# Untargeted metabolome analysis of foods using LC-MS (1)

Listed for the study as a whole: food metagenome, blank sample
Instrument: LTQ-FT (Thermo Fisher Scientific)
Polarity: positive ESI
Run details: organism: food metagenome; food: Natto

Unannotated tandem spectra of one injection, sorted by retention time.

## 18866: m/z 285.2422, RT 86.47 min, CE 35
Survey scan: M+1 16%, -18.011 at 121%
(111.019 3),(131.044 6),(138.914 3),(167.904 4),(186.142 3),(197.041 3)
(221.269 4),(223.201 3),(225.027 7),(229.060 4),(239.176 7),(249.289 23)
(267.198 100),(270.209 3)

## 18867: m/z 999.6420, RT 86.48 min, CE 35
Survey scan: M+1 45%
(606.530 8),(647.497 9),(652.490 55),(686.793 12),(700.739 19),(709.520 49)
(882.578 45),(926.907 39),(981.679 100)

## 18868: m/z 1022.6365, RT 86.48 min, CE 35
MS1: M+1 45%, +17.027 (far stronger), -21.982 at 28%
(445.810 20),(460.182 60),(565.075 9),(663.164 29),(664.084 53),(741.488 21)
(761.198 27),(803.681 10),(891.034 34),(892.283 16),(913.936 10),(965.793 54)
(1005.273 100),(1012.226 47)

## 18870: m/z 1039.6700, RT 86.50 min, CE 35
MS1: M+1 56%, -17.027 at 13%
(502.416 40),(520.338 100),(534.321 6),(685.408 10),(686.510 4),(703.311 15)
(907.606 5),(980.415 5),(1020.542 8),(1021.618 4)

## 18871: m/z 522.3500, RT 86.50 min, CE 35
(184.058 36),(185.012 10),(186.109 8),(263.216 4),(337.389 16),(417.154 5)
(502.738 6),(503.704 61),(504.380 100)

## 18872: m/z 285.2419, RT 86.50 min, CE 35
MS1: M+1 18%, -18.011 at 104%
(111.126 3),(136.163 3),(153.089 11),(157.075 2),(163.073 3),(169.117 6)
(185.979 2),(199.172 3),(227.271 6),(239.206 13),(250.747 3),(267.101 100)
(275.863 8)

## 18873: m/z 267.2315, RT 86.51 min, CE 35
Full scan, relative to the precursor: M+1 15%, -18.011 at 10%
(151.067 2),(156.957 5),(169.069 4),(171.087 5),(179.189 2),(182.989 9)
(193.080 5),(197.047 8),(211.116 13),(225.111 2),(231.211 16),(249.213 100)

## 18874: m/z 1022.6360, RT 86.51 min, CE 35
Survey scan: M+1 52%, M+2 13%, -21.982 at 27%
(580.098 35),(664.281 100),(686.477 58),(691.966 29),(828.821 23),(884.186 83)
(892.586 29),(949.407 41)

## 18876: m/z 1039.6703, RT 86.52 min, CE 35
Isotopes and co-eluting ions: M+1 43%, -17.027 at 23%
(502.473 26),(520.396 100),(534.522 3),(580.463 2),(679.365 3),(685.467 9)
(686.604 5),(703.292 7),(980.601 2),(1003.496 2),(1020.749 4),(1021.602 12)

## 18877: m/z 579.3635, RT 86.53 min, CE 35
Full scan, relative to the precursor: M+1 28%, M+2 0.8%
(268.191 2),(370.148 7),(380.328 3),(398.307 100),(543.266 3)

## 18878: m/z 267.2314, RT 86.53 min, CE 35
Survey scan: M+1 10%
(137.061 2),(138.981 3),(143.015 4),(156.993 3),(169.094 5),(171.048 7)
(183.115 10),(193.169 2),(197.109 7),(211.126 11),(231.226 15),(249.154 100)

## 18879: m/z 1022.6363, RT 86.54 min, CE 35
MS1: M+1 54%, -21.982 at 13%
(338.782 22),(352.306 22),(402.275 35),(536.395 51),(564.510 35),(583.126 28)
(663.513 36),(664.354 18),(713.427 16),(877.049 16),(964.109 16),(974.807 30)
(1004.539 38),(1005.427 100)

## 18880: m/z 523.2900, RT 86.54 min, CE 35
(184.063 36),(185.110 10),(186.082 11),(264.274 4),(337.363 4),(338.222 18)
(418.092 8),(503.817 5),(504.459 92),(505.312 100)

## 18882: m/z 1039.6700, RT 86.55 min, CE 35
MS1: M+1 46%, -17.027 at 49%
(502.399 43),(520.345 100),(643.770 4),(685.345 12),(686.589 19),(688.337 5)
(703.260 33),(777.426 6),(779.679 9),(862.524 5),(890.611 7),(926.881 5)
(1003.562 8),(1021.513 25)

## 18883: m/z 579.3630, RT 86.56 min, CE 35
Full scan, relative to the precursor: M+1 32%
(268.259 3),(370.193 7),(380.328 2),(398.221 100)

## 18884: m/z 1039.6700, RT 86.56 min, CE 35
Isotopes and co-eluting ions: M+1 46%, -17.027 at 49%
(502.464 36),(503.446 12),(520.322 100),(521.414 54),(534.261 6),(535.300 6)
(686.399 14),(687.486 6),(703.481 16),(704.497 11),(891.878 4),(908.472 5)
(1021.670 13),(1022.465 15)

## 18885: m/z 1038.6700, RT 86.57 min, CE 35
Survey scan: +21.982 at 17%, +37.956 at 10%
(580.534 7),(679.490 6),(685.381 93),(695.192 5),(776.542 5),(794.759 6)
(808.544 5),(810.524 11),(879.493 10),(889.426 13),(907.603 28),(925.639 8)
(1002.633 7),(1020.587 100)

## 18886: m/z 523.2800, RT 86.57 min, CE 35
(184.004 27),(185.037 8),(186.041 6),(338.344 20),(417.148 3),(418.064 8)
(502.601 3),(504.580 60),(505.293 100)

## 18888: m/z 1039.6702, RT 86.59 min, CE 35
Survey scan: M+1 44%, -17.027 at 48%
(472.146 6),(502.475 22),(503.427 11),(520.343 100),(521.277 39),(535.558 7)
(580.800 5),(599.872 8),(685.252 19),(686.555 9),(704.556 5),(909.957 5)
(986.252 5),(1022.610 27)

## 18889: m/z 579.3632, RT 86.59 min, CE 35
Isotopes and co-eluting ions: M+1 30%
(370.299 8),(380.439 3),(398.178 100),(561.570 3)

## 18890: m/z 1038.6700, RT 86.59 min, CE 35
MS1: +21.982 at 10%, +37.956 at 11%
(441.306 14),(449.189 8),(455.249 11),(467.320 11),(536.412 8),(667.457 9)
(679.448 15),(685.530 100),(810.595 10),(861.336 17),(879.572 9),(889.481 8)
(907.471 33),(1020.722 95)

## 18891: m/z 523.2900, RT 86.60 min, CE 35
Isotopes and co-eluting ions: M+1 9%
(183.972 18),(185.057 6),(185.963 5),(264.317 3),(406.077 4),(408.224 2)
(477.149 3),(504.401 100),(505.274 74),(514.162 2)

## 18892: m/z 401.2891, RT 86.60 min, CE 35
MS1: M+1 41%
(237.301 3),(239.134 26),(335.034 100),(364.715 2),(383.188 10)

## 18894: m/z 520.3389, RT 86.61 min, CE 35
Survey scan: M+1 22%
(184.106 83),(502.423 100)

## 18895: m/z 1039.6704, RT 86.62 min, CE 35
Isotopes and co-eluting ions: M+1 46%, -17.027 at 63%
(502.326 44),(503.419 14),(520.384 100),(521.389 50),(686.629 11),(687.428 11)
(703.263 17),(704.438 8),(811.550 11),(941.105 11),(981.443 12),(1004.376 8)
(1021.753 11),(1022.653 27)

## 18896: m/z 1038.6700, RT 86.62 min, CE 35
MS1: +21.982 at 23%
(441.062 6),(449.132 4),(467.489 7),(509.559 5),(536.233 8),(580.454 9)
(685.387 42),(775.834 6),(810.658 12),(824.740 5),(907.606 11),(925.651 6)
(1002.756 12),(1020.686 100)

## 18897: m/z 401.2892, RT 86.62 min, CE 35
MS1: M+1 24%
(189.035 3),(237.210 16),(239.097 52),(334.726 82),(335.356 100),(351.841 8)
(383.159 23),(384.434 2)

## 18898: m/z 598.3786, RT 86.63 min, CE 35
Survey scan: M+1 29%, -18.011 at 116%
(262.041 65),(297.370 12),(322.225 3),(383.111 4),(401.168 100),(462.352 12)
(463.419 9),(555.498 16),(560.459 6),(566.386 13),(579.372 6),(580.074 5)
(581.319 16),(583.006 3)

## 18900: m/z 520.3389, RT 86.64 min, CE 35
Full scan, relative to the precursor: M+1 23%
(183.992 75),(502.423 100)

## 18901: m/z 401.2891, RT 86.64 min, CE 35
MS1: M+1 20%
(126.941 3),(237.213 3),(239.013 26),(334.305 8),(335.180 100),(383.192 15)

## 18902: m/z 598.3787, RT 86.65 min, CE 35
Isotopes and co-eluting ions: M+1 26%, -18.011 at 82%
(244.128 7),(262.124 50),(297.155 3),(335.177 7),(401.238 100),(460.427 3)
(545.423 3),(563.099 7),(565.425 4),(567.237 4),(579.766 4),(580.576 15)
(583.504 3),(588.722 3)

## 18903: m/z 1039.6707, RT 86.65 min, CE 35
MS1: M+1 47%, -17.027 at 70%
(502.655 57),(520.048 77),(521.449 100),(522.488 56),(678.195 22),(687.971 21)
(703.631 16),(779.419 17),(797.510 16),(847.831 16),(894.793 16),(979.158 28)
(992.318 59),(1023.785 45)

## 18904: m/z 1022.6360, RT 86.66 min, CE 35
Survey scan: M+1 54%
(441.338 8),(453.272 7),(664.510 16),(665.400 8),(671.371 32),(685.518 55)
(796.309 8),(796.941 10),(830.149 16),(874.910 17),(893.511 14),(909.571 9)
(988.704 8),(1006.572 100)

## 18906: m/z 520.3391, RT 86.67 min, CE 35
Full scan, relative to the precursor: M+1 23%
(184.071 76),(502.431 100)

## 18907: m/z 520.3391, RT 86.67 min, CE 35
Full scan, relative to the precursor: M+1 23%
(183.991 67),(185.071 5),(502.458 100),(503.503 30)

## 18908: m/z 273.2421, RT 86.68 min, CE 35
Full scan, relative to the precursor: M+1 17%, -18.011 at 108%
(85.659 8),(126.215 27),(147.135 10),(168.785 13),(252.441 62),(255.123 100)
(256.335 20)

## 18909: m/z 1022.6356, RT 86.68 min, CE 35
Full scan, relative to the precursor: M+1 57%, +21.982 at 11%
(566.228 9),(653.701 10),(665.678 9),(685.375 55),(796.408 14),(821.487 11)
(848.054 13),(875.515 10),(909.676 15),(934.091 9),(966.345 16),(988.203 14)
(996.479 10),(1006.466 100)

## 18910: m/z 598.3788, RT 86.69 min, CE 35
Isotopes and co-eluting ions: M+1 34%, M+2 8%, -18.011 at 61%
(244.066 3),(262.104 48),(290.150 4),(334.982 9),(401.239 100),(562.923 12)
(565.609 5),(566.822 6),(579.551 3),(580.230 11),(581.400 5),(583.503 5)
(588.306 4),(589.423 6)

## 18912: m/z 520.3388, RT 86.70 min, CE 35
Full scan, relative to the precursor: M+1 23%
(184.000 64),(185.081 4),(502.404 100),(503.424 31)

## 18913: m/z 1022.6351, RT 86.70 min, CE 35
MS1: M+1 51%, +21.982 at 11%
(414.494 7),(445.095 8),(566.257 9),(663.361 6),(664.316 5),(667.394 6)
(685.569 23),(796.737 7),(811.406 9),(875.520 7),(893.639 11),(909.634 6)
(942.908 33),(1006.526 100)

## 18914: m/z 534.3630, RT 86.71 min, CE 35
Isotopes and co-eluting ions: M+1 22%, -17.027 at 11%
(263.069 9),(295.175 6),(337.253 37),(355.248 100),(380.386 5),(447.109 4)
(460.552 4),(463.362 7),(499.455 40),(506.276 6),(512.267 4),(515.740 17)
(516.702 64),(525.059 14)

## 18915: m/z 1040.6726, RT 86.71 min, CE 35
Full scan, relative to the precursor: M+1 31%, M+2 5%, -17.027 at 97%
(504.738 31),(521.429 19),(568.394 24),(604.648 17),(686.630 13),(719.342 92)
(814.569 16),(876.823 13),(882.839 13),(883.596 14),(910.534 15),(929.397 32)
(978.523 39),(1024.534 100)

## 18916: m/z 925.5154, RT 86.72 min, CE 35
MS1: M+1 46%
(393.316 10),(479.961 57),(518.431 22),(573.552 39),(588.685 56),(753.383 21)
(765.434 44),(776.952 100),(860.105 96),(906.595 37),(907.816 85)

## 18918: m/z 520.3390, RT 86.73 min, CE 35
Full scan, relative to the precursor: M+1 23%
(184.007 94),(185.074 11),(502.402 87),(503.418 100)

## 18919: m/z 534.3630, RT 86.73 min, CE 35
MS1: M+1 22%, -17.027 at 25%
(142.880 4),(183.776 4),(263.186 8),(337.355 31),(355.095 100),(433.513 5)
(485.150 8),(499.386 11),(501.762 6),(516.214 26),(516.838 49),(518.558 8)
(525.462 5),(526.066 6)

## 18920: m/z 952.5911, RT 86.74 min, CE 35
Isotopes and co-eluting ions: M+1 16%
(512.234 11),(536.420 5),(575.382 6),(667.515 9),(685.493 100),(724.597 10)
(792.942 5),(793.546 7),(803.074 7),(821.504 22),(839.464 19),(906.554 7)
(907.874 8),(934.469 62)

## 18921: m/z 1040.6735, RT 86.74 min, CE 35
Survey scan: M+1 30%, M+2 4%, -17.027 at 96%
(503.532 13),(520.236 7),(521.491 25),(522.316 16),(687.532 9),(688.794 7)
(705.639 7),(719.473 100),(849.590 9),(883.073 14),(978.642 28),(1006.292 14)
(1023.830 26),(1024.603 41)

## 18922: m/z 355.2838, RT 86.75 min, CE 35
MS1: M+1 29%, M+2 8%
(151.134 4),(191.038 4),(215.132 6),(228.959 6),(245.183 26),(247.146 10)
(263.185 63),(281.273 13),(296.217 4),(313.362 34),(314.002 43),(330.953 6)
(332.381 8),(337.273 100)

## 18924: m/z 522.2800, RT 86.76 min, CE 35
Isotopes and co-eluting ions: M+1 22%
(183.983 27),(185.045 10),(186.046 3),(263.096 6),(337.248 26),(417.172 8)
(503.663 81),(504.367 100)

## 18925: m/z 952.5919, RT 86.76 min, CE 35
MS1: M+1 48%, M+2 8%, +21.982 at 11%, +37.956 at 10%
(441.250 6),(512.276 7),(572.496 4),(593.529 7),(625.603 5),(667.478 11)
(685.535 100),(708.390 8),(726.552 4),(793.457 14),(821.447 18),(839.310 15)
(916.681 8),(934.520 65)

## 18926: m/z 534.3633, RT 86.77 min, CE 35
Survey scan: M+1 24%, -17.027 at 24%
(245.099 9),(263.200 17),(337.227 22),(355.136 100),(385.255 5),(403.122 6)
(445.519 5),(492.824 4),(499.334 17),(516.046 28),(516.836 75),(517.632 5)
(523.131 5),(525.690 6)

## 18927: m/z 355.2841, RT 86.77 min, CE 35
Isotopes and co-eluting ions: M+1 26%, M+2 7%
(208.229 5),(225.254 12),(233.295 4),(245.184 37),(247.118 6),(261.051 4)
(263.174 86),(265.227 17),(281.100 19),(295.148 9),(298.955 5),(313.313 28)
(313.935 52),(337.317 100)

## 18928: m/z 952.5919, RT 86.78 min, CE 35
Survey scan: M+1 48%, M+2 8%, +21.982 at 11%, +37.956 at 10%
(594.449 13),(667.371 15),(685.518 69),(686.567 100),(691.656 15),(709.089 33)
(793.368 18),(821.520 18),(839.333 18),(840.546 35),(917.275 14),(925.238 15)
(934.547 16),(935.561 81)

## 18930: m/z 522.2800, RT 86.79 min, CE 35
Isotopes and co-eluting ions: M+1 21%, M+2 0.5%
(184.025 30),(185.104 9),(263.284 6),(337.392 20),(417.249 8),(503.453 57)
(504.252 100)

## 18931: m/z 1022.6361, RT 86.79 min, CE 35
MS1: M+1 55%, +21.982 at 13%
(547.624 41),(639.262 24),(663.340 28),(685.506 72),(778.188 25),(788.897 14)
(846.510 16),(875.346 27),(890.126 17),(891.353 100),(932.473 11),(961.823 15)
(986.606 14),(1004.669 40)

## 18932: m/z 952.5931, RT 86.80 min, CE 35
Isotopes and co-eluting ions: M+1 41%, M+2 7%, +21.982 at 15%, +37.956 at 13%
(399.117 4),(441.351 7),(512.227 6),(554.282 6),(593.460 4),(611.440 7)
(667.417 10),(685.522 100),(708.315 5),(724.449 8),(793.240 9),(821.516 13)
(839.543 15),(934.521 36)

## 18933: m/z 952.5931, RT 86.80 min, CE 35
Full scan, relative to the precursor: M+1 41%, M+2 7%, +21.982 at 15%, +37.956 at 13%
(441.349 7),(512.297 14),(513.245 9),(668.424 10),(685.463 81),(686.501 100)
(708.454 7),(725.442 8),(821.710 10),(822.448 24),(839.482 12),(840.397 15)
(934.667 16),(935.508 60)

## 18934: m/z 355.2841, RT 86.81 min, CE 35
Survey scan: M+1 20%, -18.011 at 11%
(170.920 8),(225.171 4),(245.244 38),(246.842 3),(251.296 3),(261.265 3)
(263.272 44),(265.315 10),(281.255 18),(291.222 5),(313.834 11),(326.158 3)
(331.381 4),(337.335 100)

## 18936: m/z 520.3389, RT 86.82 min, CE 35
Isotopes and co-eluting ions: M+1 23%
(183.999 29),(185.015 12),(263.247 9),(337.293 29),(350.421 2),(417.196 9)
(504.337 100)

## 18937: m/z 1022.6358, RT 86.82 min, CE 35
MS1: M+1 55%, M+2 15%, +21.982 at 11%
(501.161 23),(595.382 17),(663.522 35),(722.558 100),(784.592 42),(905.911 33)
(937.407 48),(979.284 46),(1004.486 52)

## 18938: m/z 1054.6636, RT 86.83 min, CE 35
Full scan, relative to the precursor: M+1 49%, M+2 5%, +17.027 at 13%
(437.409 45),(596.527 38),(629.587 39),(724.458 91),(773.585 55),(791.375 65)
(850.837 44),(874.205 47),(892.899 100),(895.670 53),(906.070 89),(909.617 85)
(976.378 82),(1036.681 95)

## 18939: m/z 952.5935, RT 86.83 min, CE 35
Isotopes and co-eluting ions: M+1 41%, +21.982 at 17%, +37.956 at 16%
(512.287 13),(513.302 11),(668.535 13),(685.433 84),(686.546 90),(709.211 12)
(725.516 12),(794.433 25),(821.413 14),(822.286 20),(839.426 18),(840.571 24)
(934.418 13),(935.486 100)

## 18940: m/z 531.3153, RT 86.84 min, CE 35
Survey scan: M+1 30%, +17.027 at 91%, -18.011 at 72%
(225.861 26),(332.182 29),(355.162 13),(447.722 20),(462.115 16),(465.735 22)
(474.230 45),(475.730 46),(486.718 62),(495.324 51),(512.588 83),(513.464 100)
(521.972 33),(523.031 19)

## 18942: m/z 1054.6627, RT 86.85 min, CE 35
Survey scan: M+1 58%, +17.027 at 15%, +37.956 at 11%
(510.092 20),(586.325 32),(596.387 38),(669.549 30),(685.746 25),(737.386 64)
(907.637 10),(923.671 19),(925.425 64),(967.646 15),(1018.453 100),(1020.282 58)
(1033.744 18),(1036.983 18)

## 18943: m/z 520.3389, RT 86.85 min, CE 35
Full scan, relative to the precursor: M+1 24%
(184.023 18),(185.027 4),(263.248 5),(337.308 26),(417.138 7),(503.576 53)
(504.312 100)

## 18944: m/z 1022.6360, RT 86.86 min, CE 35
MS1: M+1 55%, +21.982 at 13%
(363.094 9),(385.252 33),(504.884 16),(564.427 34),(597.124 8),(685.360 100)
(732.458 49),(780.159 18),(864.689 20),(967.647 32),(976.363 42),(1003.791 25)
(1004.641 69)

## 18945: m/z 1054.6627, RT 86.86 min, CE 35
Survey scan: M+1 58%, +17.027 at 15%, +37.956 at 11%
(372.410 79),(544.287 30),(571.464 36),(630.275 49),(683.554 58),(801.538 70)
(875.290 100),(912.892 94),(942.801 92),(996.469 37),(1011.486 99),(1019.513 49)
(1037.109 33),(1037.930 51)

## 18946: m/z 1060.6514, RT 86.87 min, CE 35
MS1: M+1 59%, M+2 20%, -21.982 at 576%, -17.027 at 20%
(463.321 21),(594.492 12),(707.616 53),(718.509 6),(723.478 6),(744.557 19)
(816.544 100),(834.543 8),(929.469 7),(947.733 51),(988.747 15),(1032.718 14)
(1042.267 6),(1042.900 16)

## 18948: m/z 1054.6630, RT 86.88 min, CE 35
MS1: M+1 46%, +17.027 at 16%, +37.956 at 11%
(554.346 59),(677.517 35),(689.274 88),(705.718 29),(769.137 55),(775.392 100)
(808.508 78),(821.743 85),(836.734 56),(862.034 44),(950.560 33),(991.524 39)
(1014.591 63),(1036.416 45)

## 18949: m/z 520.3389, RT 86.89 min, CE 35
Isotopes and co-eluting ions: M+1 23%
(184.064 10),(185.091 4),(263.232 5),(337.286 19),(417.234 9),(503.502 26)
(504.264 100)

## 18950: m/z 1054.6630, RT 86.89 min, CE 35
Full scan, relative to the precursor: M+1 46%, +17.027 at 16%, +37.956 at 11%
(591.479 64),(650.925 28),(667.372 51),(685.663 57),(741.566 100),(789.853 28)
(797.746 98),(841.629 32),(887.910 41),(901.812 71),(909.286 85),(960.727 69)
(1011.440 30)

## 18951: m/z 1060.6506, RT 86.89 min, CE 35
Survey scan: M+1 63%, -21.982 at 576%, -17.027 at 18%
(463.403 15),(481.545 5),(594.499 12),(707.561 41),(744.536 17),(798.635 4)
(816.596 100),(834.688 5),(917.597 4),(947.630 29),(962.636 4),(988.850 18)
(1032.724 16),(1042.723 13)

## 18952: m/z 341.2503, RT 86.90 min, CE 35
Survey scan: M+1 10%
(149.093 2),(172.966 2),(187.127 4),(295.288 3),(299.361 2),(305.268 5)
(323.368 100),(332.930 3)

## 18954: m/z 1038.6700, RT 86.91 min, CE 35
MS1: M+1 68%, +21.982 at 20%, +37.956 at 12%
(520.369 21),(581.497 16),(679.455 10),(685.420 56),(686.445 75),(811.539 17)
(890.304 10),(907.139 11),(908.555 33),(924.886 10),(926.717 19),(1003.703 27)
(1020.948 41),(1021.751 100)

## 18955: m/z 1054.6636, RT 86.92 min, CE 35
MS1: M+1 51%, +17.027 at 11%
(717.260 20),(718.714 13),(735.353 36),(745.152 20),(778.585 39),(889.279 13)
(952.926 49),(969.851 100),(995.601 26),(996.978 67),(1006.653 88),(1031.176 42)
(1037.100 52),(1037.791 74)

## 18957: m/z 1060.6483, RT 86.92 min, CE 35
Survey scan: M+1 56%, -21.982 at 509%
(391.378 7),(463.304 14),(594.465 13),(707.538 67),(744.716 16),(816.552 100)
(834.578 4),(917.681 8),(947.740 44),(962.922 4),(988.710 23),(1016.861 5)
(1032.616 11),(1042.813 13)

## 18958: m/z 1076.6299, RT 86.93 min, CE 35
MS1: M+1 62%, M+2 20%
(463.429 7),(479.262 4),(594.293 3),(707.390 21),(723.461 15),(734.526 4)
(760.630 14),(832.572 100),(836.588 17),(906.618 6),(963.724 25),(1004.778 7)
(1044.840 4),(1058.671 31)

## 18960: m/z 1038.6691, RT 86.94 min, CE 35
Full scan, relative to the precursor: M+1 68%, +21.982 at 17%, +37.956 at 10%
(520.503 22),(554.287 13),(580.337 16),(685.421 86),(686.402 100),(811.766 13)
(826.362 10),(890.583 13),(907.448 17),(908.611 39),(926.828 14),(1003.557 24)
(1020.785 50),(1021.634 99)

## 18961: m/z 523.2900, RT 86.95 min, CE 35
(184.008 4),(185.070 4),(246.156 3),(264.195 3),(338.416 13),(418.193 8)
(504.521 32),(505.338 100)

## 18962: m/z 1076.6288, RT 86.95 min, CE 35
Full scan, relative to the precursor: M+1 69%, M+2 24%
(463.372 10),(707.652 37),(723.581 33),(760.518 13),(818.788 8),(832.595 100)
(836.453 39),(906.646 13),(945.699 9),(963.727 44),(1004.823 11),(1044.886 11)
(1048.762 9),(1058.817 42)

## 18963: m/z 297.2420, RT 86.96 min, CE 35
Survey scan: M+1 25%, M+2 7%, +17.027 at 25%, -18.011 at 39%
(135.160 2),(197.096 5),(209.188 5),(223.111 2),(227.235 2),(237.175 4)
(239.058 12),(261.105 3),(279.152 100)

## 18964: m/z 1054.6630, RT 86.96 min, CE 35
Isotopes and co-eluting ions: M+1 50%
(354.205 48),(493.164 44),(506.081 37),(558.020 27),(604.538 29),(679.454 92)
(719.508 26),(751.412 94),(754.784 100),(796.834 33),(800.729 46),(812.852 55)
(886.441 62),(925.352 50)

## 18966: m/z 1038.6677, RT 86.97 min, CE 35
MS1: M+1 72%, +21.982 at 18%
(441.405 9),(467.193 6),(536.177 6),(554.335 10),(580.360 11),(661.671 6)
(685.495 100),(697.540 8),(810.637 9),(889.925 5),(907.550 21),(925.743 10)
(1002.832 10),(1020.629 93)

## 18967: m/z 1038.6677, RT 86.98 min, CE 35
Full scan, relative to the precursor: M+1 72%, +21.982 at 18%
(580.271 18),(685.519 55),(686.555 66),(777.406 9),(793.583 7),(795.110 7)
(879.857 9),(890.500 11),(907.531 8),(908.630 31),(926.583 8),(1003.686 17)
(1020.773 9),(1021.657 100)

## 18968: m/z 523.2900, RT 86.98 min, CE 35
(184.011 5),(185.074 3),(263.281 3),(337.401 11),(338.314 13),(416.944 2)
(418.058 7),(504.383 54),(505.270 100)

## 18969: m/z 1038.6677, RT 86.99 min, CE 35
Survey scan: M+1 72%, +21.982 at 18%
(555.454 15),(572.562 10),(640.526 9),(685.470 30),(686.535 56),(687.592 69)
(794.316 14),(796.608 9),(891.257 15),(908.898 11),(941.213 12),(1004.677 15)
(1021.849 16),(1022.709 100)

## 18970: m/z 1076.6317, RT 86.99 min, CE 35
(610.449 6),(707.675 42),(723.393 16),(760.574 13),(832.556 100),(836.644 28)
(906.641 10),(945.987 6),(963.756 34),(1004.776 11),(1030.267 6),(1044.480 6)
(1049.980 9),(1058.543 37)

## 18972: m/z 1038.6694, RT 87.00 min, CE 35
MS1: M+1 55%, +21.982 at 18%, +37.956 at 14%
(580.061 10),(643.470 4),(667.388 7),(679.376 12),(685.514 87),(794.425 6)
(810.448 9),(879.248 11),(889.351 4),(907.452 25),(1002.521 17),(1003.511 5)
(1010.534 6),(1020.546 100)

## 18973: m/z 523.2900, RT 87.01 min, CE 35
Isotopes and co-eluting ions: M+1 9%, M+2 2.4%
(184.045 3),(185.189 3),(263.152 5),(264.149 4),(337.301 11),(338.329 13)
(417.146 4),(418.139 6),(504.332 48),(505.323 100)

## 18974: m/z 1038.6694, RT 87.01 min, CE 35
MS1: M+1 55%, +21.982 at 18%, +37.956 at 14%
(555.441 9),(580.769 8),(581.495 11),(685.437 53),(686.437 53),(687.497 44)
(908.701 12),(909.670 23),(910.336 9),(925.699 8),(926.768 11),(1004.528 15)
(1021.676 26),(1022.695 100)

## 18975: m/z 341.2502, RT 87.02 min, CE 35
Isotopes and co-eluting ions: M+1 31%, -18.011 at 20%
(121.012 2),(187.195 2),(247.291 7),(299.247 4),(305.336 3),(323.284 100)
